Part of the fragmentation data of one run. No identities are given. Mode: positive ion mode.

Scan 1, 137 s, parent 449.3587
|Ion m/z|Relative intensity %|
|:---|:---|
|449.3575|100|
|431.3459|12|
|59.0638|6|
|413.3515|5|
|389.1900|3|
|366.2012|3|
|391.3663|2|
|366.2566|2|
|350.3086|2|
|350.2187|1|
|84.0883|1|
|83.0856|1|
|307.1985|1|

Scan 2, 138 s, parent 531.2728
|Ion m/z|Relative intensity %|
|:---|:---|
|531.2744|100|
|119.0853|36|
|133.0642|9|
|397.2046|7|
|411.1837|6|
|472.3058|5|
|263.1287|5|
|307.1189|4|
|235.1468|4|
|279.1230|3|
|243.1024|2|
|471.2984|1|
|261.1158|1|
|395.1842|1|
|529.5667|1|
|428.2815|1|
|217.1163|1|
|117.0683|1|

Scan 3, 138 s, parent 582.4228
|Ion m/z|Relative intensity %|
|:---|:---|
|524.3705|100|
|582.4251|15|
|184.0732|11|
|506.3596|7|
|104.1079|2|

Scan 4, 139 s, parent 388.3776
|Ion m/z|Relative intensity %|
|:---|:---|
|100.1138|100|
|388.3769|99|
|371.3192|16|
|129.0539|7|
|83.0868|7|
|259.1902|4|
|371.2346|4|
|328.0733|4|
|111.0435|3|
|289.2587|3|
|101.0621|3|
|353.3418|2|
|55.0560|2|

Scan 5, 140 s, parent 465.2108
|Ion m/z|Relative intensity %|
|:---|:---|
|331.1462|100|
|235.1494|96|
|220.1257|38|
|237.1675|19|
|223.1496|12|
|313.1316|11|
|281.1075|10|
|447.3358|7|
|205.1021|7|
|251.1436|6|
|299.1201|6|
|131.0872|5|
|382.1999|4|
|193.0988|4|
|197.0753|4|
|225.0606|4|
|145.0965|4|
|119.0870|3|

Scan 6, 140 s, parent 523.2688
|Ion m/z|Relative intensity %|
|:---|:---|
|523.2736|100|
|403.2139|18|
|59.0628|17|
|505.4278|16|
|331.1513|6|
|463.3078|5|
|469.3974|5|
|184.0754|5|
|487.4184|4|
|327.1965|4|
|505.4547|2|
|469.3875|2|
|403.3701|2|
|506.3426|1|
|235.1475|1|
|465.2113|1|

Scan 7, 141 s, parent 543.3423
|Ion m/z|Relative intensity %|
|:---|:---|
|543.3431|100|
|506.3600|11|
|104.1084|6|
|513.8074|4|
|341.3011|3|
|459.2160|3|
|329.2042|2|
|506.2985|2|
|526.4532|2|
|240.0972|1|
|484.2580|1|
|508.4482|1|
|526.4283|1|
|59.0635|1|
|330.2127|1|
|447.2100|1|
|541.6238|1|
|86.1002|1|

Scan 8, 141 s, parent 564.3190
|Ion m/z|Relative intensity %|
|:---|:---|
|564.3248|100|
|331.1454|48|
|235.1487|33|
|465.2163|10|
|237.1637|7|
|220.1255|6|
|529.4236|5|
|505.2552|5|
|223.1504|5|
|100.1120|4|
|547.4335|3|
|313.1333|3|
|225.0673|3|
|511.4183|2|
|251.1441|2|
|547.3256|2|
|547.4564|2|
|546.3478|1|

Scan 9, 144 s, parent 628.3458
|Ion m/z|Relative intensity %|
|:---|:---|
|546.3538|100|
|415.2546|65|
|611.4744|47|
|487.2793|38|
|465.2349|26|
|133.0860|18|
|568.3363|12|
|177.1121|11|
|89.0607|8|
|295.2276|6|
|593.4755|5|
|104.1076|5|
|221.1377|4|
|518.2726|4|
|516.2786|4|
|268.3004|3|
|371.2280|3|
|329.3048|3|

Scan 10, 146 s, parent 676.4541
|Ion m/z|Relative intensity %|
|:---|:---|
|676.4545|100|
|184.0728|19|
|616.1766|13|
|640.4607|2|
|618.4761|1|
|100.1132|1|
|616.4291|1|
|435.1755|1|
|674.3059|1|

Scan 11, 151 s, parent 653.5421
|Ion m/z|Relative intensity %|
|:---|:---|
|653.5452|100|
|637.3015|31|
|581.2394|12|
|59.0630|10|
|525.1812|7|
|184.0756|3|
|371.2263|3|
|636.2964|2|
|593.4750|2|
|88.0769|2|
|321.2060|1|
|123.0896|1|
|617.4226|1|
|651.5076|1|
|633.4312|1|
|600.4805|1|
|593.2773|1|
|219.1712|1|

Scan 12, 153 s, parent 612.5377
|Ion m/z|Relative intensity %|
|:---|:---|
|577.4826|100|
|595.4921|73|
|279.2320|49|
|559.4724|38|
|435.3466|20|
|405.3750|19|
|315.2541|16|
|297.2453|15|
|391.3568|10|
|375.3653|4|
|281.2475|4|
|185.1163|4|
|263.2364|4|
|541.4569|4|
|317.2707|4|
|393.3723|3|
|523.4515|3|
|399.3235|2|

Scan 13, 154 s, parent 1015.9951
|Ion m/z|Relative intensity %|
|:---|:---|
|659.2882|100|
|736.4099|78|
|1015.9962|75|
|660.2994|7|
|737.4180|7|
|639.3113|7|
|638.3132|6|
|660.2778|6|
|640.3177|6|
|637.3016|6|
|654.3428|5|
|736.2939|3|
|638.2902|2|
|655.3463|2|
|737.3513|2|

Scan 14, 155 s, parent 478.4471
|Ion m/z|Relative intensity %|
|:---|:---|
|478.4461|100|
|88.1137|80|
|88.0770|7|
|443.3521|7|
|425.3547|4|
|165.0927|3|
|418.1967|2|

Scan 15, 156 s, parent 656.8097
|Ion m/z|Relative intensity %|
|:---|:---|
|637.3038|100|
|639.3109|85|
|640.3118|36|
|581.2435|35|
|583.2485|34|
|656.8106|33|
|654.3311|14|
|582.2435|9|
|638.3094|8|
|527.1857|8|
|584.2529|7|
|525.1805|7|
|648.2975|5|
|526.1827|4|
|337.0242|3|
|393.0858|2|

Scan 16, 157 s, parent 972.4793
|Ion m/z|Relative intensity %|
|:---|:---|
|637.3038|100|
|654.3309|35|
|972.4799|24|
|581.2421|16|
|638.3099|12|
|655.3346|4|
|525.1793|3|

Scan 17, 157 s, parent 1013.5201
|Ion m/z|Relative intensity %|
|:---|:---|
|736.4116|100|
|637.3043|99|
|1013.5182|40|
|654.3295|24|
|581.2422|12|
|737.4138|10|
|638.3111|8|
|974.9277|8|
|100.1126|4|

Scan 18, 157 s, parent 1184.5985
|Ion m/z|Relative intensity %|
|:---|:---|
|531.2738|100|
|1184.5970|43|
|548.2994|11|
|637.3055|8|
|397.2002|5|
|119.0861|3|
|654.3325|3|
|411.1801|3|

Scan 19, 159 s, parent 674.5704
|Ion m/z|Relative intensity %|
|:---|:---|
|674.5677|100|
|100.1133|13|
|614.4114|4|
|637.3015|2|
|184.0725|2|
|557.4503|2|
|489.2383|1|
|575.4579|1|
|615.3140|1|
|614.4423|1|
|83.0877|1|
|471.2404|1|
|581.2399|1|
|575.3275|1|
|527.2905|1|
|545.3220|1|
|415.1738|1|
|557.4672|1|

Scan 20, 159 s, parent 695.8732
|Ion m/z|Relative intensity %|
|:---|:---|
|637.3031|100|
|638.3039|67|
|581.2440|28|
|654.3335|23|
|655.3328|22|
|582.2458|18|
|59.0628|14|
|695.8702|6|
|525.1801|6|
|100.1124|5|
|580.5334|3|
|639.3022|2|

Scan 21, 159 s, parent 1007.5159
|Ion m/z|Relative intensity %|
|:---|:---|
|637.2997|100|
|724.4059|81|
|947.5148|23|
|654.3293|20|
|1007.5117|20|
|370.3005|17|
|369.2966|15|
|581.2416|9|
|638.3113|8|
|371.3063|7|
|725.4083|5|
|655.3367|4|
|659.2910|4|
|682.3656|3|
|88.1133|3|
|736.4024|2|

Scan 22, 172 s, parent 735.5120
|Ion m/z|Relative intensity %|
|:---|:---|
|673.4006|100|
|100.1135|29|
|675.3304|24|
|184.0697|22|
|673.2853|19|
|673.3696|19|
|675.3654|16|
|675.4203|14|
|617.1857|14|
|636.3667|9|
|615.4495|9|
|197.1704|5|
|675.3938|5|
|675.4570|5|
|128.9508|4|
|101.1097|4|

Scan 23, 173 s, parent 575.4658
|Ion m/z|Relative intensity %|
|:---|:---|
|575.4644|100|
|557.4556|41|
|433.1575|33|
|433.3344|12|
|539.4402|11|
|377.0926|6|
|461.3683|6|
|447.3434|5|
|335.1734|4|
|389.3436|3|
|521.4388|3|
|291.2345|3|
|319.2724|3|
|171.1188|3|
|539.4720|2|
|369.2971|2|
|515.3482|2|
|397.3237|2|

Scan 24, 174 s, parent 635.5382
|Ion m/z|Relative intensity %|
|:---|:---|
|635.5364|100|
|355.2185|33|
|59.0624|7|
|337.2051|4|
|553.2511|3|
|97.0770|2|
|88.1130|1|

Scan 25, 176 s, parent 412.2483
|Ion m/z|Relative intensity %|
|:---|:---|
|412.2484|100|
|100.1133|92|
|88.1141|15|
|325.2833|14|
|377.3394|14|
|83.0874|8|
|395.3539|7|
|275.2592|6|
|359.3305|6|
|311.1567|5|
|55.0587|3|
|325.1793|3|
|395.2897|3|
|395.3789|3|
|377.3030|3|
|208.1652|2|
|88.0763|2|
|395.2377|2|

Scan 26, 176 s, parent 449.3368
|Ion m/z|Relative intensity %|
|:---|:---|
|59.0631|100|
|431.3562|28|
|414.3656|20|
|366.2102|17|
|414.2996|13|
|350.3392|13|
|431.3886|11|
|391.2279|11|
|403.3310|9|
|413.3348|8|
|413.3666|8|
|414.3224|7|
|431.3312|6|
|88.1183|6|
|348.1996|6|
|386.3492|5|
|283.1452|5|
|389.1787|5|

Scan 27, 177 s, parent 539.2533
|Ion m/z|Relative intensity %|
|:---|:---|
|539.2557|100|
|522.4210|20|
|159.0808|17|
|483.1881|13|
|504.4166|11|
|175.0172|7|
|231.0813|5|
|521.4272|5|
|224.1735|4|
|373.1071|4|
|131.0869|3|
|479.1895|3|
|253.1230|3|
|107.0535|3|
|283.0621|3|
|279.2330|3|
|131.0501|2|
|144.0570|2|

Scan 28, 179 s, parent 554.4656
|Ion m/z|Relative intensity %|
|:---|:---|
|554.4644|100|
|371.1021|74|
|355.0721|52|
|537.4372|25|
|281.0515|19|
|223.0627|19|
|266.9990|16|
|420.1873|13|
|207.0316|9|
|537.1563|8|
|519.4454|5|
|419.1812|5|
|297.0823|5|
|519.1424|5|
|341.0078|5|
|177.1144|4|
|133.0868|4|
|537.1309|4|

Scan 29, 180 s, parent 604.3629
|Ion m/z|Relative intensity %|
|:---|:---|
|604.3591|100|
|74.0979|14|
|587.3300|14|
|531.2670|10|
|544.3800|3|
|435.1726|3|
|545.2875|3|
|587.3027|3|
|546.3511|2|
|88.1122|2|
|323.2747|2|
|324.2817|2|
|119.0873|2|
|229.0054|2|
|551.4384|2|
|500.3815|1|
|587.4669|1|
|397.2065|1|

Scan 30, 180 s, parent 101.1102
|Ion m/z|Relative intensity %|
|:---|:---|
|101.1115|100|
|59.0637|34|
|84.0915|28|
|56.0615|21|
|55.0576|12|
|60.0474|2|
|83.0848|2|
|58.0677|1|
|54.0438|1|

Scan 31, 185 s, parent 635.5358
|Ion m/z|Relative intensity %|
|:---|:---|
|635.5334|100|
|59.0638|13|
|355.2145|13|
|571.4688|3|
|329.2357|2|
|337.1982|2|
|618.5166|1|
|184.0753|1|
|633.4423|1|
|617.5201|1|
|617.4886|1|
|100.1119|1|
|353.1931|1|
|575.3707|1|
|617.4478|1|
|633.4968|1|
|575.4334|1|
|575.3964|1|

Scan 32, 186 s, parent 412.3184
|Ion m/z|Relative intensity %|
|:---|:---|
|352.3125|100|
|100.1136|75|
|275.2601|23|
|412.3204|23|
|351.3069|22|
|395.3553|13|
|330.2421|10|
|377.3410|9|
|395.2911|6|
|83.0866|5|
|88.1140|5|
|325.2906|3|
|394.3940|3|
|55.0581|3|
|89.0592|3|
|324.2333|3|
|313.1425|3|
|371.1850|3|

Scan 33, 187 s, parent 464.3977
|Ion m/z|Relative intensity %|
|:---|:---|
|429.0848|100|
|405.2302|85|
|100.1107|84|
|447.3446|67|
|74.0986|66|
|89.0628|66|
|406.2421|64|
|341.0229|59|
|183.2080|57|
|133.0851|54|
|265.1683|52|
|404.2268|35|
|381.2035|34|
|171.1393|32|
|431.0911|29|
|406.2826|28|
|404.3022|28|
|447.1136|27|

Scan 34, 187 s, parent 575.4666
|Ion m/z|Relative intensity %|
|:---|:---|
|575.4631|100|
|557.4559|18|
|539.4485|3|
|558.4650|2|
|521.4300|2|
|403.3578|2|
|461.3657|2|
|389.3382|1|
|475.3804|1|
|447.3420|1|
|279.2335|1|
|511.4523|1|
|459.3803|1|
|59.0628|1|
|387.3624|1|
|413.3259|1|
|243.2154|1|
|423.3264|1|

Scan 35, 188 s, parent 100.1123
|Ion m/z|Relative intensity %|
|:---|:---|
|55.0580|100|
|83.0876|75|
|100.1149|69|
|53.0420|4|

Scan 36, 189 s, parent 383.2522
|Ion m/z|Relative intensity %|
|:---|:---|
|323.2262|100|
|383.2543|60|
|341.2380|2|

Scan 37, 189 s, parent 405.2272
|Ion m/z|Relative intensity %|
|:---|:---|
|405.2312|100|
|323.2188|17|
|327.2954|10|
|323.2312|7|
|345.2940|5|
|345.2182|3|
|279.2366|3|
|322.2247|3|
|95.0818|3|
|59.0622|2|
|364.2575|2|
|307.2626|2|
|293.2379|2|
|279.2199|2|
|347.2151|1|
|329.2415|1|
|67.0557|1|
|123.1179|1|

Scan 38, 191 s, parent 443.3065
|Ion m/z|Relative intensity %|
|:---|:---|
|323.2257|100|
|309.2091|23|
|383.2473|21|
|383.2859|5|

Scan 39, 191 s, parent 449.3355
|Ion m/z|Relative intensity %|
|:---|:---|
|449.3394|100|
|367.2817|76|
|59.0630|42|
|389.2582|33|
|315.2292|7|
|104.9931|7|
|431.3509|6|
|350.3325|4|
|414.3460|3|
|356.0586|3|
|350.1758|3|
|147.0222|2|
|207.0360|2|
|127.0888|2|

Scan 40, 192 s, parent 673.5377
|Ion m/z|Relative intensity %|
|:---|:---|
|329.2435|100|
|673.5355|69|
|367.2837|17|
|613.5018|9|
|389.2636|4|
|613.4072|2|

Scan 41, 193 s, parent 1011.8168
|Ion m/z|Relative intensity %|
|:---|:---|
|1011.8066|100|
|667.5161|75|
|727.5353|11|
|951.7139|4|
|951.7875|4|
|309.2092|3|
|635.5022|2|

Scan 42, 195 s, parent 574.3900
|Ion m/z|Relative intensity %|
|:---|:---|
|574.3871|100|
|515.3112|26|
|557.4564|25|
|539.4427|4|
|277.2162|4|
|100.1138|4|
|279.2322|3|
|521.4344|3|
|104.1081|2|
|369.3363|2|
|88.1125|1|
|556.4429|1|
|487.3735|1|
|410.3322|1|
|146.9812|1|
|475.3835|1|
|530.1971|1|
|373.3080|1|

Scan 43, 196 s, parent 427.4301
|Ion m/z|Relative intensity %|
|:---|:---|
|427.4245|100|
|100.1136|88|
|371.1988|77|
|307.2490|35|
|392.3576|32|
|328.3203|31|
|410.3748|28|
|88.1123|15|
|101.1161|14|
|215.0828|14|
|159.0197|13|
|367.2727|12|
|59.0636|10|
|367.3007|9|
|328.1870|6|
|391.3432|5|
|184.0792|5|
|165.0882|5|

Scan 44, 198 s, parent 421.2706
|Ion m/z|Relative intensity %|
|:---|:---|
|421.2720|100|
|169.0264|67|
|112.9995|16|
|326.0425|8|
|403.3483|7|
|338.1793|5|
|404.3433|5|
|256.9975|5|
|198.9585|4|
|386.3279|4|
|361.0587|3|
|313.9958|3|
|363.2119|3|
|386.3427|2|
|256.9666|2|
|339.2879|2|
|338.9768|2|
|100.1150|2|

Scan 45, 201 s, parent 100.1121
|Ion m/z|Relative intensity %|
|:---|:---|
|55.0580|100|
|83.0875|73|
|100.1139|69|
|53.0428|3|

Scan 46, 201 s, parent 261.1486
|Ion m/z|Relative intensity %|
|:---|:---|
|98.9759|100|
|141.0060|54|
|159.0292|47|
|140.0040|46|
|200.0657|35|
|99.9796|33|
|244.1443|26|
|160.0021|18|
|158.9947|18|
|201.0591|10|
|159.9673|9|
|82.9996|9|
|219.1178|7|
|160.0361|6|
|101.9503|5|
|55.9911|4|
|139.0085|3|
|101.0112|2|

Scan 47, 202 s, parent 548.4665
|Ion m/z|Relative intensity %|
|:---|:---|
|531.2722|100|
|548.4662|72|
|531.4388|51|
|251.1994|16|
|119.0842|16|
|279.2307|12|
|397.2061|11|
|263.1263|10|
|495.4085|10|
|317.1065|7|
|279.2441|6|
|307.1129|6|
|133.0659|5|
|419.3188|5|
|411.1832|5|
|513.4055|4|
|489.2543|4|
|233.1959|3|

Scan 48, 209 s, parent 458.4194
|Ion m/z|Relative intensity %|
|:---|:---|
|458.4166|100|
|88.1139|87|
|88.0781|24|
|423.3806|23|
|100.1131|17|
|398.2929|16|
|441.2968|15|
|395.4024|14|
|441.4021|10|
|338.2418|9|
|409.3338|7|
|398.3075|7|
|375.1967|7|
|191.1782|6|
|59.0627|5|
|441.3487|5|
|338.2036|4|
|391.3658|2|

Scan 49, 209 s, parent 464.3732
|Ion m/z|Relative intensity %|
|:---|:---|
|464.3694|100|
|74.0987|50|
|165.0922|25|
|429.0858|24|
|429.3746|21|
|341.0199|12|
|447.1040|8|
|88.1138|5|
|207.0256|3|
|446.3501|3|
|100.1157|3|
|447.3227|3|
|447.3913|3|
|343.0228|3|
|324.9887|2|
|147.0643|2|
|102.1334|1|
|223.0705|1|

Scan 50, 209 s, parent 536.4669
|Ion m/z|Relative intensity %|
|:---|:---|
|536.4633|100|
|100.1133|60|
|419.3562|35|
|364.3557|30|
|519.3168|26|
|519.4341|26|
|395.3645|18|
|476.3138|15|
|395.3505|13|
|147.0676|8|
|519.1457|8|
|102.1294|7|
|88.1200|6|
|146.1529|5|
|475.3040|5|
|377.1786|4|
|88.1141|4|

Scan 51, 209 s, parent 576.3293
|Ion m/z|Relative intensity %|
|:---|:---|
|531.2731|100|
|576.3301|92|
|119.0869|29|
|397.2011|21|
|559.4520|17|
|541.4649|12|
|540.4462|10|
|411.1729|10|
|559.4792|8|
|263.1299|7|
|133.0637|7|
|307.1135|6|
|243.1042|5|
|475.3793|4|
|558.4622|4|
|88.1120|4|
|558.4383|3|
|364.1725|3|

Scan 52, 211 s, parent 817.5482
|Ion m/z|Relative intensity %|
|:---|:---|
|817.5509|100|
|799.5940|20|
|581.3462|15|
|184.0774|15|
|799.5181|11|
|799.5027|10|
|363.1745|10|
|713.4073|8|
|781.5149|8|
|761.4399|8|
|88.1136|7|
|427.2368|7|
|799.5447|6|
|757.4124|6|
|757.5134|6|
|185.0766|5|
|757.3522|4|
|755.4114|4|

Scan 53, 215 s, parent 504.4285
|Ion m/z|Relative intensity %|
|:---|:---|
|428.3639|100|
|446.3755|46|
|504.4258|46|
|469.3514|7|
|165.0922|5|
|205.1224|3|
|164.0849|3|
|59.0625|3|
|391.2857|3|
|88.1129|2|
|487.2863|2|
|487.3762|2|

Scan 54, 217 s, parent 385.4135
|Ion m/z|Relative intensity %|
|:---|:---|
|88.1131|100|
|385.4127|35|
|88.0775|18|
|368.1854|8|
|59.0634|7|
|368.3077|6|
|368.3967|5|
|298.2162|5|
|367.3383|4|
|197.1265|4|
|173.0813|4|
|368.2152|4|
|298.3070|4|
|109.1012|3|
|368.3479|3|
|368.3561|3|
|326.3127|2|
|325.3166|2|

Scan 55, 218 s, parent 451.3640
|Ion m/z|Relative intensity %|
|:---|:---|
|59.0622|100|
|433.3354|39|
|60.0671|25|
|364.2124|21|
|392.2831|20|
|352.3530|18|
|433.3729|13|
|60.0796|13|
|100.1115|12|
|416.3599|10|
|348.3166|9|
|84.0862|9|
|88.1106|9|
|352.1936|8|
|433.4067|8|
|368.2146|7|
|364.2326|7|
|352.2141|7|

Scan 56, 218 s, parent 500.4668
|Ion m/z|Relative intensity %|
|:---|:---|
|500.4667|100|
|100.1124|57|
|447.4168|18|
|483.3409|9|
|374.9693|8|
|102.1267|8|
|88.1148|6|
|401.3701|4|
|383.3596|4|
|83.0877|3|
|383.3362|3|
|483.3701|3|
|483.4259|3|
|433.3750|3|
|483.4027|2|
|465.4076|2|
|465.4279|2|
|465.2763|2|

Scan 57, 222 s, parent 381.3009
|Ion m/z|Relative intensity %|
|:---|:---|
|381.2983|100|
|363.3138|9|
|172.9430|6|
|294.1624|4|
|260.9568|4|
|364.3080|3|
|88.1175|3|
|197.1185|3|
|195.1385|3|
|322.2118|3|
|280.1257|3|
|238.1221|3|
|143.0963|2|
|321.1726|2|
|279.1403|2|
|252.2056|2|
|102.1302|2|
|143.1511|1|

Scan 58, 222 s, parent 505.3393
|Ion m/z|Relative intensity %|
|:---|:---|
|505.3386|100|
|59.0624|14|
|133.0641|5|
|488.2769|5|
|447.3658|5|
|447.3846|4|
|115.0911|4|
|429.3663|3|
|470.3449|3|
|338.2180|3|
|384.9641|2|
|392.3025|2|
|145.1010|2|
|496.8860|2|
|114.0895|2|
|459.4330|2|
|134.0657|1|
|487.4201|1|

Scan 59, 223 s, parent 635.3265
|Ion m/z|Relative intensity %|
|:---|:---|
|635.3232|100|
|579.2608|21|
|523.1992|15|
|467.1372|6|
|219.1746|3|
|361.0960|3|
|163.1121|2|
|279.1123|2|
|223.0537|2|
|271.2024|2|
|411.0710|1|
|335.1710|1|
|575.3201|1|
|241.0563|1|
|633.2904|1|
|59.0616|1|
|215.1425|1|
|305.0392|1|

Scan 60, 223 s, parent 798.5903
|Ion m/z|Relative intensity %|
|:---|:---|
|391.2849|100|
|149.0226|18|
|279.1591|9|
|167.0315|6|
|261.1497|5|
|408.3124|3|

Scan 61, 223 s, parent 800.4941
|Ion m/z|Relative intensity %|
|:---|:---|
|800.4991|100|
|392.2872|21|
|391.2860|15|
|393.2924|13|
|149.0221|7|
|100.1129|6|
|59.0630|4|
|782.5563|4|
|311.3229|3|
|150.0255|2|
|740.3793|2|
|280.1609|2|
|184.0711|2|
|740.3005|1|
|102.1258|1|
|279.1612|1|
|168.0320|1|
|83.0944|1|

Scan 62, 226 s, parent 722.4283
|Ion m/z|Relative intensity %|
|:---|:---|
|722.4359|100|
|413.2684|79|
|705.2347|77|
|184.0724|75|
|623.3851|53|
|705.4794|52|
|705.2112|47|
|705.4448|45|
|607.5726|42|
|705.3873|28|
|619.4094|26|
|607.4906|26|
|635.3351|23|
|704.2391|22|
|659.9705|22|
|391.2807|21|
|662.3857|16|
|660.3276|16|

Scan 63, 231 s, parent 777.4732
|Ion m/z|Relative intensity %|
|:---|:---|
|777.4813|100|
|219.1747|57|
|648.3297|54|
|524.2766|28|
|704.3929|21|
|179.1070|12|
|742.4454|10|
|686.3755|8|
|592.2610|8|
|468.2138|7|
|217.1589|6|
|163.1110|6|
|630.3189|5|
|470.2253|2|
|260.1646|2|
|346.1790|2|
|760.4535|2|
|306.1091|2|

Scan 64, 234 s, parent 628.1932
|Ion m/z|Relative intensity %|
|:---|:---|
|371.1007|100|
|355.0702|80|
|628.1928|74|
|445.1188|25|
|223.0637|22|
|266.9991|17|
|281.0514|17|
|341.0184|16|
|429.0897|15|
|593.1564|7|
|297.0826|7|
|207.0315|6|
|611.1675|6|
|241.0741|3|
|389.1132|2|

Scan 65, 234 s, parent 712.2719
|Ion m/z|Relative intensity %|
|:---|:---|
|712.2713|100|
|695.3487|35|
|100.1136|19|
|489.1814|13|
|433.1138|6|
|269.0929|3|
|601.0204|3|
|613.3421|2|
|489.1586|2|
|213.0265|2|
|635.2720|2|
|694.1811|2|
|627.4363|1|
|695.4265|1|
|652.1168|1|
|652.1879|1|
|635.2977|1|
|83.0856|1|

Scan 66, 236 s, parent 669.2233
|Ion m/z|Relative intensity %|
|:---|:---|
|669.2221|100|
|219.1743|86|
|596.3671|22|
|59.0632|20|
|609.2691|9|
|279.0999|8|
|609.3705|7|
|413.2633|5|
|651.4476|4|
|625.3276|4|
|609.4207|4|
|564.2866|4|
|633.3669|4|
|652.5378|3|
|119.0854|3|
|100.1110|3|
|637.3994|2|
|596.3998|2|

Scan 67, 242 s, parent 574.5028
|Ion m/z|Relative intensity %|
|:---|:---|
|557.4602|100|
|437.4335|41|
|539.4564|24|
|465.4311|20|
|419.4262|16|
|521.4464|10|
|401.4115|5|
|279.2287|4|
|455.3453|3|
|437.3394|3|
|487.3751|3|
|241.2149|2|
|311.2939|2|

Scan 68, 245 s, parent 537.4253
|Ion m/z|Relative intensity %|
|:---|:---|
|537.4258|100|
|59.0649|18|
|477.3299|11|
|282.0583|4|
|281.0423|3|
|477.3097|2|
|88.1145|1|
|147.0712|1|

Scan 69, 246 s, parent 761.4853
|Ion m/z|Relative intensity %|
|:---|:---|
|761.4832|100|
|219.1741|86|
|744.4560|11|
|179.1058|4|
|688.3964|3|

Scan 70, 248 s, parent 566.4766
|Ion m/z|Relative intensity %|
|:---|:---|
|369.3515|100|
|88.1137|11|
|479.3784|7|
|428.3048|3|
|161.1295|3|
|147.1161|3|
|531.4370|2|

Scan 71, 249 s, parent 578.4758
|Ion m/z|Relative intensity %|
|:---|:---|
|561.4852|100|
|543.4756|29|
|525.4642|8|
|479.3729|7|
|449.3598|3|
|279.2343|3|
|419.3817|3|
|280.2365|2|
|307.2648|2|
|293.2478|2|
|405.3702|2|

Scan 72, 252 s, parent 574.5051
|Ion m/z|Relative intensity %|
|:---|:---|
|557.4713|100|
|437.4350|86|
|574.4965|59|
|465.4298|46|
|419.4240|36|
|539.4636|33|
|521.4505|13|
|401.4110|12|
|269.2475|4|
|209.1877|3|
|283.2657|3|
|335.3317|3|
|241.2130|3|
|311.2938|3|
|307.2997|2|
|199.1705|2|
|184.1454|2|
|339.3355|2|

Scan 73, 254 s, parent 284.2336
|Ion m/z|Relative intensity %|
|:---|:---|
|88.1134|100|
|284.2297|85|
|239.1465|20|
|183.1470|17|
|225.1564|16|
|242.1426|15|
|239.1310|14|
|197.0927|13|
|201.1486|12|
|88.0838|10|
|225.1225|10|
|155.0886|10|
|154.0882|10|
|143.1525|10|
|249.1891|10|
|183.1131|9|
|267.1388|9|
|199.1777|9|

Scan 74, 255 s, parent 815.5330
|Ion m/z|Relative intensity %|
|:---|:---|
|815.5323|100|
|490.3882|14|
|88.0771|9|
|755.3294|7|
|755.3693|7|
|184.0691|6|
|755.4077|6|
|611.4099|5|
|424.4358|4|
|425.4337|1|

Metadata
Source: Homo sapiens
Material: plasma
Clinical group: healthy control
Method: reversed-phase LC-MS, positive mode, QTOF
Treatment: peak exercise
Dataset: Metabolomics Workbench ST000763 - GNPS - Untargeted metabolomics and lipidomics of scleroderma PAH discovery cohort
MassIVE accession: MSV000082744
